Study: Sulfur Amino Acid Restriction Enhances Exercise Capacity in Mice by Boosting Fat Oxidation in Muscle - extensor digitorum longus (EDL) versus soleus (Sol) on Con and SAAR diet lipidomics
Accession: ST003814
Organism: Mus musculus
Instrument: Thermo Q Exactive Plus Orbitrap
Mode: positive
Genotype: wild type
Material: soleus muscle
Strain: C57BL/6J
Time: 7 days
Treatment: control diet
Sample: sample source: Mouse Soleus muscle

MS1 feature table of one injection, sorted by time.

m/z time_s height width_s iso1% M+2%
835.731 858 1.2e5 41 - -
778.721 858 1.1e5 32 - -
828.529 858 1.1e5 6 - -
880.580 858 9.6e4 8 - -
875.762 858 8.1e4 39 - -
862.750 858 6.9e4 11 - -
840.552 860 6.2e5 10 57 -
788.555 860 3.2e5 8 44 -
757.621 860 2.8e5 13 45 -
938.285 860 1.1e5 6 - -
792.708 860 8.9e4 36 - -
816.717 861 2.4e5 35 59 -
764.555 861 1.6e5 8 55 -
845.751 861 9.7e4 41 - -
991.936 861 7.9e4 10 - -
818.636 862 2.6e5 10 57 -
833.716 862 8.6e4 28 - -
540.446 862 8.6e4 39 - -
427.396 862 8.1e4 10 - -
432.279 862 7.8e4 15 - -
740.599 862 5.9e4 13 - -
733.621 864 4.9e5 10 34 -
771.574 864 2.9e5 7 97 -
864.568 864 1.8e5 8 65 -
733.664 864 1.1e5 45 - -
586.438 864 1.0e5 7 - -
798.539 865 5.1e5 10 35 -
783.067 865 3.6e5 10 - -
867.543 865 3.0e5 11 51 -
846.599 865 2.9e5 11 59 -
840.524 865 2.5e5 8 - -
759.916 865 2.2e5 8 44 -
831.737 865 1.2e5 41 - -
877.699 865 9.3e4 6 - -
775.545 865 7.6e4 11 - -
552.483 865 6.2e4 10 - -
780.754 867 4.0e5 35 - -
692.522 867 3.1e5 10 46 -
834.728 867 2.3e5 36 - -
838.570 867 1.7e5 7 - -
750.558 867 1.4e5 36 - -
765.762 867 9.5e4 45 - -
519.440 868 5.6e5 10 38 -
630.512 868 3.0e5 43 41 -
823.603 868 2.7e5 15 - -
728.603 868 2.5e5 10 - -
536.467 868 2.0e5 10 48 -
832.712 868 1.7e5 39 - -
697.643 868 1.4e5 56 - -
770.760 868 1.2e5 39 - -
812.705 868 1.2e5 42 - -
761.249 868 1.2e5 8 - -
787.702 868 1.1e5 34 - -
680.479 868 9.9e4 39 - -
700.634 868 6.6e4 13 - -
816.553 869 5.5e5 11 60 -
800.519 869 5.1e5 10 48 -
691.597 869 2.6e5 14 46 -
791.705 869 2.4e5 45 - -
340.348 869 1.7e5 39 - -
485.272 869 1.3e5 46 - -
874.759 869 1.3e5 31 - -
413.380 869 1.0e5 41 - -
647.422 869 7.6e4 17 - -
848.734 869 6.2e4 11 - -
284.330 869 5.8e4 7 - -
860.743 871 3.3e5 35 60 -
756.696 871 3.1e5 42 56 -
760.691 871 2.5e5 11 - -
777.717 871 2.4e5 46 - -
766.775 871 2.3e5 45 46 -
786.483 871 2.1e5 8 51 -
783.636 871 1.5e5 10 - -
607.507 871 1.4e5 8 - -
563.575 871 1.1e5 6 - -
799.603 871 1.1e5 21 - -
489.224 871 1.0e5 28 - -
840.586 871 9.9e4 6 - -
710.712 871 9.7e4 45 - -
798.763 871 9.1e4 13 - -
565.566 871 7.4e4 18 - -
650.004 871 7.1e4 39 - -
724.728 871 6.2e4 17 - -
792.490 872 5.8e5 10 45 -
818.733 872 5.7e5 42 57 21
745.621 872 5.7e5 11 47 -
752.759 872 5.5e5 43 49 14
769.757 872 4.1e5 42 - -
618.512 872 3.9e5 13 38 -
595.941 872 2.9e5 105 - -
598.939 872 2.8e5 48 - -
419.261 872 2.5e5 45 - -
760.717 872 2.3e5 13 56 -
423.213 872 2.2e5 14 - -
580.602 872 1.9e5 11 58 -
492.404 872 1.9e5 29 - -
730.538 872 1.6e5 8 55 -
325.309 872 1.5e5 49 - -
657.993 872 1.4e5 45 - -
463.425 872 1.4e5 6 - -
